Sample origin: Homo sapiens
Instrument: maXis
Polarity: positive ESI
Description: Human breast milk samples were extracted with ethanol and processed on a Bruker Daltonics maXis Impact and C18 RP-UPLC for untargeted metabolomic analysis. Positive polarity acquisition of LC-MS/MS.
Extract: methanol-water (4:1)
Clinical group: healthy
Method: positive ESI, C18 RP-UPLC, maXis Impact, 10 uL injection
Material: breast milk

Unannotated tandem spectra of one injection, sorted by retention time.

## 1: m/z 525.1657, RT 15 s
  85.0295,10
  86.1047,7
  97.0290,6
  145.0488,10
  174.0465,13
  183.0489,49
  184.0734,100
  187.0495,14
  192.0570,16
  227.0402,10
  245.0514,43
  246.0513,9
  255.0696,19
  257.0523,9
  263.0617,38
  264.0754,26
  265.0770,15
  273.0825,19
  305.0696,52
  306.0799,7
  307.0763,8
  324.1020,10
  336.0963,9
  345.0998,20
  347.0826,17
  354.1071,24
  355.1053,21
  365.0938,19
  366.1134,7
  367.0918,9
  381.0769,31
  383.0991,17
  385.0981,7
  407.1015,9
  425.1087,7
  449.1219,7

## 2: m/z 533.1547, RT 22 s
  91.0394,3
  97.0292,3
  170.0336,2
  182.0333,18
  191.0381,38
  200.0437,28
  209.0509,2
  242.0551,4
  251.0602,3
  254.0519,3
  261.0291,9
  263.0599,23
  264.0605,3
  272.0637,40
  273.0659,3
  279.0393,14
  281.0710,21
  302.0718,3
  321.0479,14
  323.0765,4
  332.0856,4
  344.0841,8
  353.0919,41
  354.0915,4
  362.0956,100
  363.0635,3
  363.0999,8
  364.0868,2
  381.0691,6
  405.0701,3

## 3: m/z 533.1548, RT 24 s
  127.0400,2
  161.0253,4
  173.0278,3
  182.0323,22
  191.0393,41
  193.0340,2
  200.0439,19
  201.0016,2
  242.0547,4
  254.0549,5
  261.0280,7
  263.0585,25
  272.0645,50
  273.0670,3
  279.0394,10
  281.0699,23
  282.0713,2
  321.0480,17
  322.0515,2
  323.0806,5
  332.0825,6
  344.0850,14
  353.0911,41
  354.0941,4
  362.0962,100
  363.0617,4
  363.0984,7
  364.0912,3
  381.0702,4

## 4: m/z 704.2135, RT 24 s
  145.0489,5
  163.0591,14
  272.0657,4
  281.0703,2
  325.1127,5
  353.0912,7
  362.0955,35
  363.0980,3
  365.1052,100
  366.1063,6

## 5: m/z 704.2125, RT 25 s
  145.0495,6
  163.0593,16
  272.0644,4
  325.1115,5
  353.0903,6
  362.0964,36
  363.0986,3
  365.1052,100
  366.1080,6

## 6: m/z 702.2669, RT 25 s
  127.0386,4
  145.0488,19
  163.0593,47
  164.0622,4
  191.0390,2
  263.0580,4
  272.0642,6
  281.0684,8
  325.1122,20
  326.1170,2
  343.1200,6
  344.0884,4
  353.0905,16
  362.0958,100
  363.0988,6
  365.1071,10

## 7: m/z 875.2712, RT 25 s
  353.0893,6
  362.0959,100
  363.0988,8
  533.1554,14
  533.6542,5
  534.1556,3

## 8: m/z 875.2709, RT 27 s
  353.0900,4
  362.0961,100
  363.0996,9
  364.0955,3
  533.1536,12
  533.6545,4

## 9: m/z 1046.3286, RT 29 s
  163.0592,5
  325.1122,7
  326.1140,2
  343.1231,5
  360.1476,2
  362.0962,100
  363.0993,9
  364.0965,4
  365.1051,18
  366.1046,2
  533.1536,45
  533.6550,15
  534.1562,8
  534.6578,2
  535.1531,2

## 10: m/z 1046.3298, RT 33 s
  163.0605,6
  325.1106,7
  343.1193,3
  362.0967,100
  363.0974,10
  365.1060,19
  533.1528,49
  533.6541,19
  534.1577,8

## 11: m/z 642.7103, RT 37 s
  90.0592,3
  127.0379,3
  138.0627,3
  166.0868,3
  182.0325,5
  192.0370,3
  200.0455,4
  207.0252,3
  234.0543,3
  236.0642,5
  238.0755,3
  239.0309,3
  243.0207,3
  261.0258,3
  263.0607,5
  272.0621,5
  281.0718,4
  281.0876,4
  282.0791,3
  297.0022,3
  301.0970,3
  303.0448,3
  316.9646,3
  321.0471,10
  344.0862,12
  351.6897,3
  353.0948,22
  353.2176,3
  362.0973,100
  362.9914,3
  363.0603,4
  363.1064,3
  365.1002,4
  366.1093,3
  494.8941,3
  533.1580,4

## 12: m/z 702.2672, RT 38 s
  91.0400,2
  145.0506,8
  163.0592,46
  164.0646,3
  200.0436,2
  272.0677,5
  281.0717,7
  325.1113,8
  343.1263,3
  344.0901,2
  353.0907,14
  362.0973,100
  363.1001,5
  365.1053,24
  644.0145,3

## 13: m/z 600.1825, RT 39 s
  177.0078,5
  195.0030,5
  220.1151,5
  239.0117,10
  258.0609,7
  261.0231,24
  267.0468,8
  276.0779,19
  278.9701,5
  279.0382,18
  294.0280,5
  294.0876,8
  297.0110,5
  300.0811,5
  312.0399,5
  315.9206,5
  322.0519,5
  333.1625,5
  353.0865,6
  356.0445,6
  362.0988,8
  385.1293,5
  433.0415,7
  437.5278,7
  463.1357,5
  480.1371,100
  481.1366,17
  482.1551,6
  540.1660,8
  600.1750,18

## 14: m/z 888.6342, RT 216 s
  101.0713,6
  120.0791,27
  129.1002,13
  183.1497,46
  184.1477,12
  189.0963,6
  189.1225,6
  201.0908,6
  211.1442,31
  212.1207,6
  212.1422,5
  219.1082,11
  276.1682,5
  284.1595,5
  286.1755,100
  287.1805,19
  329.1576,5
  385.2401,5
  387.1892,6
  388.1867,5
  440.2077,5
  530.1733,7
  555.2386,5
  615.9142,5
  645.3047,5
  653.9435,6
  666.3010,7
  687.3142,7
  831.3975,6
  841.4326,5
  868.7316,8
  869.2034,7

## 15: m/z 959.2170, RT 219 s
  86.0965,3
  171.0753,4
  183.1485,28
  189.1259,8
  211.1419,20
  212.1416,7
  215.1437,4
  270.1434,5
  286.1766,100
  286.2342,4
  287.1737,11
  302.1411,4
  342.6534,4
  385.2397,10
  471.0257,4
  481.0486,3
  649.6364,4
  726.5624,4
  729.3452,4
  747.1544,3
  788.1424,4
  798.3845,4
  817.4699,4
  825.6445,3
  825.8881,4
  858.3897,4
  858.8990,8
  858.9399,6
  885.8623,4
  949.9235,5
  956.1045,4

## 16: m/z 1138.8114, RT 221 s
  183.1452,11
  189.1233,17
  211.1470,8
  212.1435,5
  217.1244,4
  235.1754,4
  240.1379,5
  286.1765,100
  287.1818,6
  296.0880,5
  629.2847,4
  680.3041,4
  801.2006,4
  806.7368,4
  824.0031,5
  830.6398,4
  969.4576,5
  989.4791,7
  1005.1876,4
  1006.1948,6
  1009.7782,5
  1010.2202,5
  1038.2766,6
  1038.5204,4
  1042.7391,4
  1043.1853,5
  1065.2136,5
  1067.2994,5
  1067.5251,4
  1067.7723,7
  1067.8239,5
  1068.2460,5
  1071.7039,4
  1119.9348,4
  1134.0551,5
  1138.8063,5

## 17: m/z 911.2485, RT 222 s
  116.0716,5
  120.0830,16
  129.1006,6
  129.1183,4
  183.1483,25
  191.1199,4
  197.1265,4
  211.1438,24
  213.0793,5
  233.1613,14
  234.1656,7
  240.1295,7
  261.1610,10
  268.1618,5
  286.1754,100
  287.1755,19
  332.1940,6
  386.2458,4
  495.7796,4
  505.2564,4
  529.2654,5
  539.3013,3
  597.3792,4
  629.3303,4
  680.8187,5
  753.8688,5
  774.4177,4
  808.1852,4
  834.4044,4
  835.6213,4
  856.4596,5
  862.4036,3
  868.5948,4
  872.3911,4
  878.9083,5
  901.5794,4

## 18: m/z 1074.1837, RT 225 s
  138.0556,6
  170.1236,4
  171.1044,4
  183.1481,23
  189.1215,6
  211.1440,27
  244.0926,5
  286.1766,100
  287.1750,31
  288.1941,4
  386.2469,4
  434.1801,4
  470.3014,4
  500.3393,5
  579.2816,5
  590.2994,4
  622.0182,4
  653.7750,6
  760.7218,4
  786.4767,4
  845.3825,4
  845.7253,8
  888.0597,5
  896.0666,5
  896.7183,4
  924.7455,4
  929.0800,5
  940.0958,11
  940.4361,10
  940.7604,6
  975.4749,4
  978.8014,7
  978.9714,4
  979.1465,8
  979.4506,4
  987.5276,4

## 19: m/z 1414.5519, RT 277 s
  183.1484,75
  185.1639,55
  198.1217,9
  205.1159,9
  211.1444,59
  213.1586,73
  214.1598,14
  226.1171,29
  227.1238,11
  252.1125,12
  310.2132,100
  311.2141,14
  354.1782,32
  395.3008,28
  415.2544,9
  423.2979,47
  424.2981,13
  453.2467,46
  552.3136,33
  564.3107,9
  572.3309,9
  787.9543,14
  862.4750,13
  863.4794,16
  875.5331,14
  933.5274,14
  1143.6454,20
  1144.6495,14
  1308.9774,11
  1361.0179,13
  1361.2722,24
  1361.5250,18
  1361.7668,18
  1362.0109,10
  1362.2753,15
  1414.5529,73

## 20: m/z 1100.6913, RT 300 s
  101.0698,11
  110.0726,11
  136.0729,10
  169.1340,37
  171.1512,9
  183.1496,33
  197.1310,15
  198.1230,22
  199.1040,10
  199.1444,36
  211.1447,26
  226.1173,100
  226.1537,17
  227.1204,15
  245.1313,10
  260.1068,9
  312.2235,13
  323.1681,18
  327.1683,18
  339.1956,11
  340.1857,10
  342.1806,9
  354.1719,12
  410.2356,10
  422.2445,15
  436.2504,22
  451.2612,10
  470.2478,19
  507.2208,10
  511.2807,13
  521.3024,13
  552.3057,13
  572.8507,14
  624.3677,12
  625.3749,9
  946.5220,10

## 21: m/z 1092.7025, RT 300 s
  129.1033,15
  136.0751,16
  169.1324,24
  183.1498,60
  198.1238,13
  211.1423,54
  217.1370,10
  226.1187,100
  226.1536,10
  233.1317,11
  245.1290,21
  261.1198,14
  268.1634,25
  282.1810,15
  318.1485,11
  323.1721,16
  324.2279,10
  327.1675,13
  339.2006,15
  340.1646,23
  354.1837,13
  367.2313,16
  408.2607,14
  410.2362,14
  425.2570,10
  426.2338,9
  436.2533,30
  437.2199,10
  453.2473,18
  470.2491,10
  511.2902,16
  566.3246,15
  579.3226,9
  624.3715,11
  697.3724,12
  829.4277,12

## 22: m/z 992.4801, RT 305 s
  115.0885,16
  120.0805,10
  136.0755,10
  169.1356,14
  183.1497,47
  198.1230,13
  211.1451,36
  212.1429,16
  215.1404,10
  217.1318,11
  226.1169,100
  228.1329,12
  245.1340,13
  268.1662,10
  298.1754,13
  323.1722,21
  324.2263,12
  327.1627,13
  340.1862,17
  354.1751,17
  367.2294,16
  410.2420,11
  436.2561,12
  470.2393,13
  487.2899,13
  507.2178,10
  511.2840,10
  566.3193,11
  572.3259,10
  574.8297,10
  598.3088,11
  624.3696,17
  640.3638,10
  776.4643,9
  889.5129,10
  946.5334,10

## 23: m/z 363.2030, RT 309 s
  149.0182,4
  181.0138,2
  183.0678,8
  201.0795,11
  219.0916,28
  220.0922,6
  220.2065,2
  237.0999,100
  238.1028,13
  239.1025,4
  243.0897,3
  255.1109,9
  319.0421,2
  355.1411,2

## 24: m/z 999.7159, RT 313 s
  115.0864,18
  169.1348,21
  183.1477,55
  198.1226,22
  205.1219,17
  211.1441,49
  212.1389,13
  226.1175,100
  226.1582,20
  245.1253,21
  268.1297,52
  282.1796,23
  286.1399,36
  308.2000,14
  323.1692,37
  340.1588,14
  342.1829,13
  354.1789,35
  381.2066,22
  399.2230,25
  408.2612,20
  422.2421,20
  436.2577,36
  454.2676,14
  467.2653,13
  507.2280,15
  511.2881,28
  566.3144,18
  604.3313,13
  624.3799,30
  658.3799,13
  663.4085,14
  697.3644,19
  890.0186,13
  910.1570,13
  980.2045,13

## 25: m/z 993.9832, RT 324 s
  110.0723,11
  136.0748,21
  169.1308,10
  183.1484,22
  211.1535,14
  226.1174,100
  226.1484,10
  227.0968,12
  233.1258,17
  282.1795,20
  297.1490,12
  309.1562,13
  323.1682,15
  328.1730,9
  339.2063,15
  340.1855,10
  408.2195,11
  426.2624,9
  439.2495,9
  452.2117,12
  470.2489,13
  511.2896,12
  516.7687,10
  549.3436,14
  578.2833,16
  578.3251,12
  600.2966,11
  624.3804,14
  662.4151,10
  684.3975,15
  686.9083,9
  698.3701,12
  776.4694,10
  890.5256,10
  911.4949,10
  935.7353,9

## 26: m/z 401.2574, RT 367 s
  211.0650,2
  211.0997,12
  229.1111,17
  247.1213,59
  248.1257,5
  249.1282,2
  249.1525,6
  265.1320,100
  266.1368,8
  283.1436,13
  284.1474,2

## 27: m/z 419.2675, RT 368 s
  211.1001,10
  212.1004,2
  229.1104,12
  247.1222,49
  248.1229,7
  265.1318,100
  266.1367,8
  283.1417,12
  284.1455,3
  401.2592,2
  419.2670,4

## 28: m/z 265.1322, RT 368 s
  130.9788,2
  167.0355,2
  178.1526,2
  194.1280,2
  203.0382,3
  211.1018,10
  219.0223,2
  229.0525,2
  229.1090,19
  230.1142,5
  247.1208,39
  248.1234,7
  249.1271,3
  251.1778,2
  265.1315,100

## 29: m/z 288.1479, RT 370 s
  94.0723,6
  111.0858,5
  128.9860,5
  137.0023,5
  141.0684,5
  150.9668,6
  191.0454,6
  211.0931,8
  229.1143,31
  230.1125,6
  243.0653,5
  247.0825,6
  247.1213,84
  249.1403,5
  255.0708,5
  265.1324,100
  265.3024,6
  266.1359,19
  267.1230,5
  269.0384,5
  275.2178,5
  281.1024,7
  282.1038,5
  283.1510,8

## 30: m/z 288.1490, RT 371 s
  86.9482,5
  118.9824,7
  129.9853,4
  149.0103,5
  150.9691,6
  151.0064,5
  157.0134,5
  158.9766,7
  160.9862,5
  167.0141,5
  183.0309,9
  186.1014,6
  198.0794,5
  211.0997,20
  212.1031,10
  227.0998,5
  229.1123,21
  247.0301,6
  247.1210,85
  248.1247,7
  263.0948,6
  265.1316,100
  266.1320,12
  283.1425,23

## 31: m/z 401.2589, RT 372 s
  121.0701,6
  136.0503,7
  146.9735,5
  149.0070,5
  163.0260,5
  163.0981,4
  167.0217,6
  199.9250,7
  211.1004,10
  212.9632,6
  229.1094,21
  236.8901,5
  240.0507,6
  242.9788,5
  245.1107,7
  246.8573,5
  247.0857,5
  247.1206,100
  248.1180,6
  265.1308,76
  266.1386,19
  283.1446,9
  297.1639,5
  299.9090,6
  309.1803,6
  325.1301,5
  333.2039,5
  335.0583,5
  343.0959,5
  343.9507,5
  376.9420,7
  385.2738,7
  397.9611,5

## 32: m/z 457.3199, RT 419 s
  239.1316,13
  257.1408,29
  258.1447,3
  275.1521,100
  276.1550,17
  277.1876,5
  293.1633,48
  294.1704,6
  311.1735,5

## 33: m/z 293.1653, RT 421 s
  94.9403,2
  123.0108,2
  146.9932,2
  159.0322,3
  189.0968,2
  239.1302,20
  240.1369,5
  241.1313,2
  257.1421,39
  258.1501,4
  275.1534,100
  276.1565,15
  277.1606,5
  293.1647,45

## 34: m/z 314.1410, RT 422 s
  105.0360,5
  145.1039,4
  150.9850,5
  161.9803,4
  169.0910,4
  175.0105,5
  214.9959,4
  219.1765,4
  236.1998,5
  239.1263,12
  239.1538,7
  244.0842,5
  251.0954,5
  256.8735,5
  257.1425,15
  261.1359,4
  269.1700,4
  271.0960,5
  273.1092,7
  275.1521,100
  275.2013,11
  279.1382,5
  291.1250,11
  293.1195,4
  293.1640,23
  293.2109,6
  311.1874,9
  312.1680,5

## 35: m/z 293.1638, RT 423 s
  82.9898,4
  95.0843,3
  117.0693,3
  152.9725,3
  161.0465,3
  209.0814,3
  214.0299,3
  233.1042,4
  237.1198,3
  239.1303,15
  248.2245,3
  257.1450,32
  258.1471,4
  275.1531,100
  276.1548,27
  276.1913,3
  293.1639,51

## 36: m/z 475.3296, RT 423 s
  133.0988,4
  189.0067,4
  195.0816,3
  200.8923,3
  201.0048,3
  209.0069,3
  231.0564,3
  239.1327,6
  250.9902,3
  257.1439,22
  258.0485,3
  271.0969,3
  275.1527,100
  275.2237,4
  276.1548,12
  293.1615,38
  293.2252,3
  294.1633,4
  294.1973,4
  297.1534,3
  311.1707,4
  311.2087,4
  312.1096,3
  313.2110,3
  316.0776,4
  321.0960,3
  338.9900,3
  341.2058,5
  354.3409,3
  365.0361,2
  407.1483,3
  419.2243,3

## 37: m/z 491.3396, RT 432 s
  95.0895,4
  186.0495,3
  186.9698,3
  223.0413,4
  239.0246,3
  243.1330,6
  259.0232,3
  261.1357,7
  265.1459,24
  266.1479,4
  267.1559,3
  273.1529,4
  283.1571,65
  284.1591,13
  301.1678,100
  302.1686,17
  303.1815,12
  335.1807,3
  342.1732,3
  353.2223,5
  359.7888,3
  400.7101,3

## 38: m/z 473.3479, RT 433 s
  95.0845,5
  109.0997,7
  112.0270,19
  121.0344,11
  131.0016,21
  134.9961,3
  149.0127,27
  167.0216,29
  168.0262,4
  185.0362,10
  191.0230,7
  211.2054,3
  217.1274,55
  223.0479,66
  224.0547,4
  226.1317,4
  241.0619,5
  267.1642,16
  285.1747,33
  285.2410,10
  286.1815,3
  303.1822,100
  304.1850,12
  308.1774,4
  311.1887,4
  321.1964,18
  322.2242,46
  322.7293,14
  323.2491,3
  339.2047,4
  341.2015,5
  359.2087,41
  360.2098,14
  377.2189,37
  378.2238,11
  379.2320,4

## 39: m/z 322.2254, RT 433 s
  93.0746,5
  102.9874,5
  112.9894,5
  126.9672,5
  131.0006,45
  134.9948,10
  140.9572,4
  146.0003,8
  149.0117,34
  158.0155,5
  164.0023,6
  166.0444,6
  167.0218,39
  168.0270,7
  171.0220,5
  174.1301,4
  179.0571,5
  185.0343,6
  202.0270,6
  211.2029,5
  217.1292,6
  221.1008,5
  223.0479,38
  267.1563,14
  268.1656,7
  269.1741,5
  285.1726,55
  285.2439,24
  286.1801,12
  287.1844,4
  295.1164,5
  297.1093,8
  301.1683,13
  303.1845,100
  304.1859,33
  305.2038,6

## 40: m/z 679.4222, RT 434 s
  149.1335,3
  184.0734,4
  223.0490,2
  247.2010,3
  267.1609,11
  285.1753,17
  286.1747,4
  303.1250,2
  303.1832,100
  304.1873,10
  305.1835,2
  321.1938,15
  322.1960,4
  325.2319,7
  329.1891,3
  339.2076,4
  341.1952,12
  342.2001,4
  359.2087,45
  360.2093,5
  375.2477,44
  376.2511,17
  377.1766,7
  377.2216,11
  379.2372,3
  395.2047,3
  413.2003,3
  413.3127,3
  415.1871,2
  433.2489,3
  551.3964,5
  569.4053,17
  570.4064,10
  571.4142,3
  587.4203,10
  643.4496,7
